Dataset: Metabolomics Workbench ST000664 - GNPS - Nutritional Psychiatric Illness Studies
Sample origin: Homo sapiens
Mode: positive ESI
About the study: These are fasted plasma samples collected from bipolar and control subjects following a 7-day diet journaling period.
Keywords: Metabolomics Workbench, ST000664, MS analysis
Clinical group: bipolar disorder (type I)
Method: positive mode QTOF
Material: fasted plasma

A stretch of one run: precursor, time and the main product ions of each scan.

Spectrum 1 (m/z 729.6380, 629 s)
{59.0624 29, 409.3816 2, 523.4686 2, 647.5574 16, 729.6278 100}

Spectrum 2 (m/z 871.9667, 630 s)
{537.4865 28, 551.4924 15, 572.4743 23, 573.4746 34, 574.5045 27, 574.5884 15, 575.5005 100, 576.5153 41, 577.5193 41, 598.4789 20, 598.5109 27, 599.5054 45, 601.5201 43, 854.7181 47}

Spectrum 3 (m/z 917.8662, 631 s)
{59.0634 14, 611.8791 3, 612.8848 34, 613.8902 100, 614.8938 10}

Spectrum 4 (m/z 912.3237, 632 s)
{591.5321 12, 607.8527 23, 608.8619 24, 609.8663 20, 610.8756 16, 611.8846 12, 612.8839 8, 613.5231 4, 613.8865 5, 625.5181 5, 894.8600 8, 895.7700 5, 905.7513 27, 912.3109 100}

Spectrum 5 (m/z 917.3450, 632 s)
{59.0629 2, 611.8795 6, 612.8844 70, 613.8918 40, 614.8907 3, 917.3442 100}

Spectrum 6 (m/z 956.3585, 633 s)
{59.0630 6, 100.1134 6, 577.5038 1, 580.5322 1, 601.5297 1, 625.5043 2, 673.5434 2, 674.5122 1, 912.5399 1, 920.8649 2, 939.7808 1, 953.2541 1, 953.7552 1, 956.3615 100}

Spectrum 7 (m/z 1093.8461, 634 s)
{116.9669 3, 195.0374 22, 237.0835 100, 879.7408 6, 905.7652 15, 907.7456 4, 929.7700 6, 931.7545 7, 931.8029 4, 932.7719 4, 998.7845 23, 1028.8400 45, 1058.8566 12, 1058.8868 9}

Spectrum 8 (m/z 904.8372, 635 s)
{59.0629 25, 578.5221 5, 579.5169 8, 580.5284 7, 581.5283 5, 601.5164 5, 602.5145 17, 603.5286 46, 604.5345 95, 605.5374 100, 606.5444 21, 607.5477 9, 629.5406 5, 887.7856 12}

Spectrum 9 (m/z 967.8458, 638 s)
{59.0630 6, 882.7562 18, 885.7744 1, 964.7313 1, 967.8372 100}

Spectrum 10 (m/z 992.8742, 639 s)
{116.1074 5, 134.1164 3, 577.5200 4, 578.5290 2, 603.5225 4, 625.5184 4, 907.7698 100, 909.7839 3, 910.7818 6, 919.8257 3, 932.7214 27, 933.6830 3, 933.7300 4, 992.8700 70}

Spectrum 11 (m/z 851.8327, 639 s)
{550.4883 3, 551.5029 43, 552.5057 70, 577.5181 60, 578.5209 100, 834.7599 3}

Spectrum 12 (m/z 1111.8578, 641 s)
{59.0626 4, 195.0352 16, 253.0877 100, 881.7751 3, 917.8177 3, 917.8494 3, 986.7700 3, 1060.7942 3, 1076.8004 6, 1094.8118 4, 1111.8452 22}

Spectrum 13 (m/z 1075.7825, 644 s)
{217.0191 4, 881.7545 100, 998.7992 4, 1028.8401 3, 1075.7773 40}

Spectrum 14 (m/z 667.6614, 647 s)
{135.1168 2, 147.1167 3, 161.1323 4, 243.2106 2, 369.3515 74, 370.3549 100}

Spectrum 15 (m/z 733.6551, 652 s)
{59.0634 22, 184.0788 1, 195.0328 2, 491.3162 1, 648.5557 2, 648.5673 3, 673.5751 1, 674.5736 1, 733.6586 100}

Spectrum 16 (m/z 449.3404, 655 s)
{59.0625 100, 60.0680 4, 116.9666 8, 195.0366 32, 196.0385 4, 197.0347 5, 232.9894 6, 255.1089 2, 255.1281 4, 431.0428 8, 449.3386 92}

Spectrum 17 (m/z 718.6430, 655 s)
{135.1182 2, 243.2093 3, 287.2768 2, 369.3518 100, 397.3799 11, 397.4012 3, 718.6470 33}

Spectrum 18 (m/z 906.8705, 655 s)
{577.5187 10, 578.5233 7, 579.5228 7, 603.5353 14, 604.5372 50, 605.5434 77, 606.5527 89, 607.5574 100, 608.5681 3, 609.5727 3, 632.5709 8, 633.5712 20, 889.8131 6}

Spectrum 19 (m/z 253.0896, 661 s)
{59.0629 40, 88.9367 2, 114.9522 2, 116.9683 68, 134.9782 6, 152.9885 3, 195.0356 100, 253.0893 13}

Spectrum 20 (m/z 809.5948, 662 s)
{161.1338 2, 321.2099 13, 369.3533 43, 370.3486 4, 381.2299 14, 550.4843 2, 749.5722 100, 750.5791 7, 767.5834 6, 809.5945 43}

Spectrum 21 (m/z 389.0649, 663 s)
{116.9679 28, 134.9778 5, 152.9884 2, 195.0361 100, 371.0523 22, 389.0654 6}

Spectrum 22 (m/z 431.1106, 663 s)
{116.9684 16, 134.9789 3, 195.0355 64, 237.0827 100, 431.1117 10}

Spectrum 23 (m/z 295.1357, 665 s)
{116.9682 54, 134.9786 7, 152.9879 2, 195.0361 97, 237.0836 100, 295.1380 4}

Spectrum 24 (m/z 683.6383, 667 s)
{59.0628 30, 59.0888 2, 195.0316 4, 301.2916 7, 341.0226 3, 383.3704 14, 384.3741 15, 410.3314 6, 429.0822 3, 623.2440 2, 666.4056 2, 666.4583 3, 666.4838 4, 683.6323 100}

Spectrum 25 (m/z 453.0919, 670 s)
{217.0185 34, 217.1094 2, 259.0633 100, 350.8934 4, 436.3042 2, 453.0872 27}

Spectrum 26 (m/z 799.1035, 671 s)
{217.0172 52, 393.0345 3, 411.0454 100, 587.0683 3, 605.0752 23, 799.1029 12}

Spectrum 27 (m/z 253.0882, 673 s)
{59.0632 45, 88.9374 3, 114.9532 3, 116.9683 74, 134.9786 6, 152.9895 3, 195.0362 100, 253.0890 13}

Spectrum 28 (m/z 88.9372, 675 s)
{71.0692 5, 72.0466 3, 74.9218 8, 75.9296 2, 88.9377 100}

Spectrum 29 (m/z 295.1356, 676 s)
{116.9682 53, 134.9789 6, 152.9889 3, 195.0359 96, 237.0828 100, 295.1355 4}

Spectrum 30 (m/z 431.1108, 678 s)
{116.9682 15, 134.9778 3, 195.0359 74, 237.0831 100, 431.1113 8}

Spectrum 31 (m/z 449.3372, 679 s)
{59.0629 94, 116.9694 2, 193.1170 2, 195.0357 11, 196.0397 5, 239.0017 3, 255.0906 3, 268.9558 3, 272.9742 3, 361.0311 5, 373.0620 2, 388.9827 4, 431.0753 3, 449.3374 100}

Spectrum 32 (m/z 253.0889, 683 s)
{59.0633 43, 88.9377 3, 114.9522 2, 116.9685 72, 134.9793 6, 152.9888 3, 195.0363 100, 253.0904 11}

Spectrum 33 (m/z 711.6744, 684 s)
{59.0631 68, 61.0351 2, 369.3661 5, 711.6711 100}

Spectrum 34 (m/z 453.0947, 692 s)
{217.0174 32, 217.1021 2, 259.0642 100, 453.0912 28}

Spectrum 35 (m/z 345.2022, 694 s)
{59.0631 44, 104.9923 24, 153.0671 8, 181.0152 24, 199.0243 6, 216.0305 6, 241.0794 6, 252.0450 6, 262.9814 100, 313.0982 8, 327.0788 11, 327.9471 6, 328.0800 74, 328.2085 13}

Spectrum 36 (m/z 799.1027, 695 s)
{217.0177 60, 393.0369 2, 411.0455 100, 587.0615 3, 605.0746 28, 799.1019 16}

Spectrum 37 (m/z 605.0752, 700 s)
{217.0174 100, 411.0459 90, 605.0725 12}

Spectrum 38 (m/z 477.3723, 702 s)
{59.0624 64, 195.0358 29, 217.0151 9, 283.2223 21, 314.9894 10, 356.9982 13, 372.9979 14, 398.9275 11, 399.1982 14, 417.0496 15, 442.3216 10, 460.2634 11, 460.2824 18, 477.3680 100}

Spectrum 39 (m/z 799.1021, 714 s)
{217.0173 57, 393.0371 3, 411.0459 100, 587.0591 4, 605.0743 30, 799.1010 18}

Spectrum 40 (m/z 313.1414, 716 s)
{59.0623 7, 65.0393 3, 91.0552 91, 105.0297 9, 149.0233 100, 205.0855 27, 226.9923 5, 239.0732 4, 269.0354 10, 295.2064 4, 295.2395 5, 296.1895 7, 296.2047 4, 313.1418 28}

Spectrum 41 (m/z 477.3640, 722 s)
{59.0630 100, 133.0849 4, 195.0352 31, 217.0206 12, 241.1045 5, 263.0144 5, 283.2267 5, 314.9896 10, 356.9506 5, 372.9931 12, 416.9726 9, 417.0572 37, 442.3401 4, 460.2780 17}

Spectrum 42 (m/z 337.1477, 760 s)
{59.0626 32, 116.9668 3, 143.1170 3, 195.0352 6, 201.0468 20, 216.9501 2, 232.9755 2, 254.9797 2, 276.9520 2, 277.0269 5, 279.0927 100, 295.0359 3, 337.1460 33}

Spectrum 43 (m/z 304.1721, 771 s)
{69.0353 6, 111.1165 3, 113.0600 100, 199.1694 3, 262.9829 2, 287.1482 14, 287.2216 2, 304.1761 19}

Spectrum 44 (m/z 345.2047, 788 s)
{59.0627 38, 104.9929 26, 138.9690 4, 153.0652 4, 180.9776 8, 181.0148 21, 199.0262 7, 225.0040 3, 262.9819 100, 263.0248 3, 302.9755 4, 328.0814 94, 328.2059 11, 345.2007 49}

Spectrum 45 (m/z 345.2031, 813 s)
{59.0627 34, 104.9924 27, 153.0677 4, 180.9776 3, 181.0148 20, 199.0253 7, 216.0252 3, 252.0510 4, 262.9810 100, 263.0179 3, 285.9325 5, 328.0823 81, 328.2027 7, 345.1987 39}

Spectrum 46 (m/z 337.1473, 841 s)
{59.0629 32, 195.0359 2, 201.0451 21, 216.9515 3, 217.0155 5, 232.9815 5, 238.0889 4, 254.9796 2, 277.0258 5, 277.1112 2, 278.0211 2, 279.0927 100, 295.0380 3, 337.1451 37}

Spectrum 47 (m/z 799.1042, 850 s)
{217.0181 60, 393.0383 3, 411.0469 100, 587.0604 5, 605.0754 31, 799.1058 18}

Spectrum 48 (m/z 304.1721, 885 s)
{69.0353 8, 111.1171 4, 113.0599 100, 183.9532 3, 199.1695 3, 244.0109 2, 262.9820 3, 287.1490 15, 304.1754 23}

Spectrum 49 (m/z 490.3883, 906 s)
{59.0657 7, 83.0877 6, 100.1129 38, 116.9670 10, 195.0364 64, 196.0403 40, 237.0820 100, 238.0856 97, 295.1360 7, 296.1386 22, 296.2350 5, 432.1154 26, 455.3548 5, 490.3911 54}

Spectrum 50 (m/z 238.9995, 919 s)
{59.0508 6, 77.0398 6, 80.9488 6, 88.9373 6, 105.0335 34, 116.9675 64, 117.9715 21, 160.9874 6, 163.0749 54, 180.9788 15, 195.0345 6, 196.0394 19, 197.0409 57, 238.9997 100}

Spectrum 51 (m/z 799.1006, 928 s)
{217.0173 63, 393.0348 3, 411.0462 100, 587.0610 7, 605.0739 31, 781.0812 2, 799.1029 17}

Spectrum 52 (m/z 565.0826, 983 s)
{116.9685 3, 195.0359 26, 268.9473 3, 310.9951 5, 329.0079 13, 353.0424 3, 371.0539 100, 565.0840 10}

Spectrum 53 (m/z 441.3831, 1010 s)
{59.0623 89, 195.0373 24, 217.0185 78, 261.0291 46, 315.1626 24, 320.9590 25, 321.2098 32, 359.2394 28, 364.1980 43, 380.9584 74, 381.0146 100, 381.0577 39, 383.3137 61, 441.3781 87}

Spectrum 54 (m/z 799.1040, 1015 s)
{217.0178 61, 393.0369 3, 411.0464 100, 587.0614 7, 605.0748 31, 781.0827 3, 799.1015 17}

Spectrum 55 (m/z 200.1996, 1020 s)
{54.9879 5, 56.9664 3, 71.9533 4, 98.9762 100, 114.0924 3, 116.9858 3, 140.0016 14, 158.9969 8, 159.0331 6, 200.2012 35}

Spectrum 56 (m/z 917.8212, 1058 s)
{59.0627 6, 840.4809 1, 917.8279 100}

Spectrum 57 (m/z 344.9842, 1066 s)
{59.0622 2, 104.9927 28, 180.9778 5, 181.0137 8, 199.0253 2, 225.0065 3, 262.9812 100, 263.0171 3, 328.0805 8, 344.9832 82}

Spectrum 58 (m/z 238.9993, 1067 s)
{77.0402 2, 88.9382 3, 98.9753 3, 100.9795 2, 105.0346 10, 116.9678 17, 117.9720 5, 152.8891 3, 161.0004 2, 163.0760 16, 180.9782 19, 196.0400 6, 197.0408 13, 238.9989 100}

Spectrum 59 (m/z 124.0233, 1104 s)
{64.0155 5, 64.0250 3, 68.0519 3, 79.0616 3, 80.0542 7, 82.9979 100, 96.0787 3, 101.0091 31, 105.9531 4, 108.0615 4, 109.0600 4, 111.0047 4, 124.0257 53}

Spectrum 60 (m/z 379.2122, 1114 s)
{149.0245 6, 154.9306 7, 172.9438 9, 196.9438 9, 214.9539 100, 232.9641 7, 256.9651 35, 257.0024 13, 257.9663 5, 258.9645 32, 275.0144 11, 276.9684 11, 318.9707 7, 318.9984 5}
